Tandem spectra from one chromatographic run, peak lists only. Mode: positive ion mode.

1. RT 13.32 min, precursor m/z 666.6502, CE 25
95.0860;7, 252.2676;9, 264.2680;100, 282.2787;14, 337.2729;47, 339.2879;6, 369.3354;52, 586.5918;8, 604.6023;37, 631.5659;36

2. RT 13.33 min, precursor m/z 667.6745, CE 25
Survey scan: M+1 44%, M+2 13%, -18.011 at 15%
264.2679;100, 265.2714;30, 282.2782;13, 337.2721;13, 338.2755;13, 369.3358;12, 370.3385;18, 604.6027;18, 605.6055;26, 632.5678;20

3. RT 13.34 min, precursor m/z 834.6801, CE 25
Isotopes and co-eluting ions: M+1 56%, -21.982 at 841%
86.0967;1, 184.0729;15, 489.3938;1, 834.6770;100

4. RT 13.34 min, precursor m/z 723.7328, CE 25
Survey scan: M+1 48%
102.1279;100, 264.2677;5, 604.6028;2

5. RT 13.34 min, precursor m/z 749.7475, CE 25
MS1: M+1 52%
102.1278;100, 264.2680;5, 630.6180;2

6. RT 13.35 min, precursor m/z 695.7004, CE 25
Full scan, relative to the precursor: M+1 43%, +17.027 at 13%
250.2519;3, 252.2681;9, 264.2676;100, 265.2715;4, 282.2781;14, 340.3570;2, 574.5871;4, 586.5900;8, 604.6022;38, 632.6212;3

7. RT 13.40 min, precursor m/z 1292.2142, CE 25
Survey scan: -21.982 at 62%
644.5937;59, 670.6091;100

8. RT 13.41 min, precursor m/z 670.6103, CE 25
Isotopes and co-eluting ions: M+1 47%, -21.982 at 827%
606.6171;1, 670.6096;100

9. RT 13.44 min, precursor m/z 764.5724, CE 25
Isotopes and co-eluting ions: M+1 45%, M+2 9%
81.0704;3, 91.0545;3, 95.0859;5, 102.1280;100, 109.1015;3, 184.0728;3, 282.2782;5, 313.2741;3, 623.5027;64, 764.5627;7

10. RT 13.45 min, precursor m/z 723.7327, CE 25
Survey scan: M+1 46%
102.1279;100, 264.2678;6, 301.2208;1, 604.6033;2

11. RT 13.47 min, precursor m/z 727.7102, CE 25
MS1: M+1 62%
81.0704;2, 95.0860;3, 102.1280;100, 109.1014;2, 123.1167;2, 135.1169;2, 149.1332;2, 196.0972;4, 197.0807;28, 659.5533;2

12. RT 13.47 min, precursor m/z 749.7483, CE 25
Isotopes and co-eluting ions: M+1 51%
102.1280;100, 262.2525;5, 264.2673;1, 630.6165;2

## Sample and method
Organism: Mus musculus
MS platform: Thermo Q Exactive Plus Orbitrap
Study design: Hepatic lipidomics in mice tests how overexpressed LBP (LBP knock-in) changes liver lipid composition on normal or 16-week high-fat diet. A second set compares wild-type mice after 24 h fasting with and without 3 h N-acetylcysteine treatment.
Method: positive mode, reversed phase C18
Genotype: wild type
Treatment: 24 h fasting, no NAC
Material: liver
Project: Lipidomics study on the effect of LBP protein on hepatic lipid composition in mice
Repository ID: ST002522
